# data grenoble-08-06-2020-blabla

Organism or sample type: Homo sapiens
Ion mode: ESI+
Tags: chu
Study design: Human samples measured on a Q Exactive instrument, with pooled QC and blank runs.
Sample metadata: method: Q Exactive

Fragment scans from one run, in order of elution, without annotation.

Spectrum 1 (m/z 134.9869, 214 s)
|m/z|INTENSITY %|
|---:|---:|
|55.935|17|
|72.938|8|
|78.998|14|
|90.948|6|
|97.008|100|
|106.992|6|
|107.049|5|
|107.951|3|
|125.003|30|
|125.961|6|

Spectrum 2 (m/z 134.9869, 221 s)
|m/z|INTENSITY %|
|---:|---:|
|55.935|13|
|72.938|7|
|78.998|12|
|90.948|7|
|97.008|100|
|106.992|4|
|107.049|3|
|125.003|26|
|125.961|4|

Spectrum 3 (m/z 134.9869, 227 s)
|m/z|INTENSITY %|
|---:|---:|
|55.935|17|
|72.938|8|
|78.998|12|
|79.055|4|
|90.948|6|
|97.008|100|
|106.992|6|
|107.049|6|
|125.003|28|
|125.961|6|

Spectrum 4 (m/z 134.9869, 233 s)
|m/z|INTENSITY %|
|---:|---:|
|55.935|17|
|72.938|8|
|78.998|12|
|79.055|4|
|90.948|6|
|97.008|100|
|106.992|6|
|107.049|4|
|125.003|26|
|125.961|5|

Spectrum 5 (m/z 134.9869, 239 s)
|m/z|INTENSITY %|
|---:|---:|
|55.935|17|
|72.938|9|
|78.998|11|
|79.055|3|
|90.948|7|
|97.008|100|
|106.992|6|
|107.049|5|
|108.959|3|
|125.003|29|
|125.961|7|

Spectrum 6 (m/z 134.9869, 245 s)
|m/z|INTENSITY %|
|---:|---:|
|55.935|16|
|72.938|9|
|78.998|12|
|90.948|6|
|93.070|3|
|97.008|100|
|106.992|7|
|107.049|5|
|107.951|3|
|125.002|29|
|125.961|6|

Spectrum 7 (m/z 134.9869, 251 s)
|m/z|INTENSITY %|
|---:|---:|
|55.935|19|
|72.938|8|
|78.998|14|
|90.948|7|
|97.008|100|
|106.992|6|
|107.049|4|
|107.951|3|
|125.003|25|
|125.961|6|

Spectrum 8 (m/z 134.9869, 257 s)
|m/z|INTENSITY %|
|---:|---:|
|55.935|16|
|72.938|7|
|78.998|13|
|79.055|4|
|90.948|7|
|97.008|100|
|106.992|6|
|107.049|4|
|125.003|26|
|125.961|6|

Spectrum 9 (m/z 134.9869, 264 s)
|m/z|INTENSITY %|
|---:|---:|
|55.935|16|
|72.938|7|
|78.998|12|
|79.055|3|
|90.948|5|
|97.008|100|
|106.992|5|
|107.049|4|
|107.086|3|
|125.003|27|
|125.961|6|

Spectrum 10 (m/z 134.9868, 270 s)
|m/z|INTENSITY %|
|---:|---:|
|55.935|15|
|72.938|8|
|78.998|12|
|90.948|6|
|97.008|100|
|106.992|6|
|107.049|4|
|125.003|28|
|125.961|5|

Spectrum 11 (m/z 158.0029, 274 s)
|m/z|INTENSITY %|
|---:|---:|
|55.935|4|
|78.998|10|
|97.008|41|
|106.992|25|
|125.003|100|

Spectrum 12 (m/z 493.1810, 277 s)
|m/z|INTENSITY %|
|---:|---:|
|103.055|4|
|120.081|100|
|152.070|10|
|166.086|77|
|493.181|8|

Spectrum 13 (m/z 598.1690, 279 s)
|m/z|INTENSITY %|
|---:|---:|
|140.016|84|
|166.032|11|
|182.027|50|
|208.042|28|
|225.069|6|
|254.049|5|
|271.074|100|

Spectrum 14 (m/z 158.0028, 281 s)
|m/z|INTENSITY %|
|---:|---:|
|78.998|11|
|97.008|41|
|106.992|26|
|112.112|10|
|125.003|100|

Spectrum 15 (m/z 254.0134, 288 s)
|m/z|INTENSITY %|
|---:|---:|
|149.117|3|
|174.055|100|
|254.013|47|

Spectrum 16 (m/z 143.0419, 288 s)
|m/z|INTENSITY %|
|---:|---:|
|69.035|8|
|97.010|5|
|98.062|15|
|120.026|28|
|125.025|3|
|126.093|100|

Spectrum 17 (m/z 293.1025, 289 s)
|m/z|INTENSITY %|
|---:|---:|
|56.051|5|
|60.046|5|
|74.062|11|
|86.062|15|
|88.041|11|
|102.057|6|
|114.057|14|
|132.068|73|
|160.063|100|
|247.096|3|
|293.102|45|

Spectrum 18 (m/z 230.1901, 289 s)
|m/z|INTENSITY %|
|---:|---:|
|98.062|8|
|100.078|6|
|125.109|29|
|126.094|95|
|143.120|14|
|185.131|100|

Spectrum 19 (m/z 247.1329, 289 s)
|m/z|INTENSITY %|
|---:|---:|
|70.031|27|
|74.026|26|
|86.098|100|
|88.041|11|
|132.104|39|
|155.120|6|
|166.088|4|
|201.127|73|
|212.094|4|
|229.123|5|
|247.133|34|

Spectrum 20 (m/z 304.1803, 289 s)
|m/z|INTENSITY %|
|---:|---:|
|57.035|3|
|60.083|12|
|69.072|12|
|70.031|4|
|73.067|2|
|85.030|63|
|86.098|15|
|97.067|9|
|115.078|8|
|125.062|30|
|127.053|3|
|129.057|9|
|132.104|7|
|143.073|21|
|143.121|3|
|144.104|3|
|145.063|2|
|161.083|6|
|173.059|3|
|227.095|9|
|240.138|4|
|245.106|8|
|286.145|2|
|304.181|100|

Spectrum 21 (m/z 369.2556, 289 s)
|m/z|INTENSITY %|
|---:|---:|
|55.056|19|
|57.072|21|
|67.056|30|
|69.072|27|
|71.087|13|
|79.056|15|
|81.072|62|
|83.087|36|
|91.056|15|
|93.072|26|
|95.088|73|
|97.103|20|
|98.062|9|
|105.072|26|
|107.087|26|
|109.103|58|
|119.088|27|
|120.083|15|
|121.103|26|
|123.119|19|
|125.109|15|
|126.093|71|
|133.103|27|
|135.119|37|
|147.119|76|
|149.135|25|
|161.135|56|
|163.151|9|
|175.151|19|
|185.131|100|
|189.167|14|
|203.183|10|
|215.183|16|
|229.199|9|
|243.214|13|
|259.246|10|

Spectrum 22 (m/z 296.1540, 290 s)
|m/z|INTENSITY %|
|---:|---:|
|60.083|9|
|85.030|100|
|107.051|12|
|144.104|3|
|237.079|6|
|296.154|70|

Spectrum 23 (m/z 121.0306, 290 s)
|m/z|INTENSITY %|
|---:|---:|
|55.019|2|
|61.041|2|
|65.040|13|
|68.999|2|
|71.002|1|
|71.015|2|
|79.020|1|
|79.056|1|
|79.061|1|
|83.015|1|
|91.056|1|
|92.060|1|
|93.072|3|
|94.075|2|
|104.060|10|
|111.046|11|
|121.031|100|

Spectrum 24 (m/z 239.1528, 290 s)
|m/z|INTENSITY %|
|---:|---:|
|89.062|100|
|133.088|43|
|151.099|4|
|177.115|7|
|239.154|14|

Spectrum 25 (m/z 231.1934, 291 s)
|m/z|INTENSITY %|
|---:|---:|
|85.030|9|
|110.062|35|
|126.094|6|
|127.097|10|
|152.073|100|
|185.110|16|
|185.131|4|
|186.135|12|

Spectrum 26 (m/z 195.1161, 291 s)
|m/z|INTENSITY %|
|---:|---:|
|70.067|52|
|89.062|2|
|98.062|22|
|120.046|5|
|138.068|2|
|195.116|100|

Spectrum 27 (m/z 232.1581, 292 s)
|m/z|INTENSITY %|
|---:|---:|
|60.083|8|
|85.030|100|
|110.062|15|
|138.057|16|
|152.073|45|
|153.081|6|
|173.084|15|
|232.158|43|

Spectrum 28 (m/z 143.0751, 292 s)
|m/z|INTENSITY %|
|---:|---:|
|55.019|2|
|60.988|1|
|69.035|6|
|78.999|4|
|97.010|4|
|97.031|2|
|98.062|2|
|102.015|1|
|115.056|3|
|116.064|5|
|117.059|2|
|117.072|3|
|120.026|26|
|125.025|3|
|126.094|9|
|143.075|100|

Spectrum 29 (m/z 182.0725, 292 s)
|m/z|INTENSITY %|
|---:|---:|
|69.047|3|
|96.057|4|
|97.061|3|
|108.046|28|
|124.053|52|
|125.056|100|
|140.073|4|
|142.063|14|
|143.067|27|

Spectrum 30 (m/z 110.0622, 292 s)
|m/z|INTENSITY %|
|---:|---:|
|65.040|9|
|78.001|8|
|82.067|5|
|87.006|100|
|92.052|5|
|93.036|4|
|96.011|15|
|110.062|80|

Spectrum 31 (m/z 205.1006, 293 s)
|m/z|INTENSITY %|
|---:|---:|
|118.067|23|
|132.083|8|
|144.083|16|
|146.062|69|
|159.094|11|
|170.063|5|
|188.074|100|

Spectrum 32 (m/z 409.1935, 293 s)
|m/z|INTENSITY %|
|---:|---:|
|118.067|11|
|132.083|6|
|144.082|9|
|146.062|59|
|159.094|5|
|188.074|87|
|205.100|100|

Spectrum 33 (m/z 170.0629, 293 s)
|m/z|INTENSITY %|
|---:|---:|
|55.936|1|
|97.010|1|
|107.897|1|
|115.056|16|
|124.078|1|
|128.953|5|
|142.067|16|
|146.964|3|
|146.984|1|
|148.020|1|
|152.073|1|
|160.078|1|
|170.063|100|

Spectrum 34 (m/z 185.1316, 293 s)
|m/z|INTENSITY %|
|---:|---:|
|98.062|12|
|100.078|6|
|125.110|20|
|126.094|100|
|143.120|12|
|185.131|23|

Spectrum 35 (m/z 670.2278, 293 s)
|m/z|INTENSITY %|
|---:|---:|
|118.067|5|
|132.083|4|
|144.083|8|
|146.062|40|
|159.094|5|
|188.074|100|
|205.100|73|
|409.193|15|
|466.135|7|

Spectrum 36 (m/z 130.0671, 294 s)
|m/z|INTENSITY %|
|---:|---:|
|56.051|1|
|60.988|2|
|78.999|6|
|84.046|7|
|84.083|16|
|97.010|42|
|103.056|2|
|120.026|10|
|130.067|100|

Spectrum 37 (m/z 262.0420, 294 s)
|m/z|INTENSITY %|
|---:|---:|
|86.098|5|
|87.102|3|
|108.046|88|
|121.067|4|
|125.049|4|
|140.073|13|
|149.062|3|
|150.057|3|
|167.060|4|
|182.084|100|
|185.084|3|
|245.088|6|
|262.042|33|

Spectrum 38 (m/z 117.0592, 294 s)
|m/z|INTENSITY %|
|---:|---:|
|55.056|10|
|69.035|11|
|70.067|27|
|71.070|100|
|71.914|5|
|72.046|29|
|72.083|58|
|86.062|8|
|100.078|6|
|100.114|6|
|117.060|53|

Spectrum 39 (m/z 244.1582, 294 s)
|m/z|INTENSITY %|
|---:|---:|
|60.083|5|
|83.051|11|
|85.030|100|
|101.062|4|
|185.084|23|
|244.158|35|

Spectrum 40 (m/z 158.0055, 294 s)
|m/z|INTENSITY %|
|---:|---:|
|78.999|13|
|95.088|4|
|97.010|40|
|106.994|25|
|112.114|7|
|125.005|100|
|130.067|12|
|148.021|4|
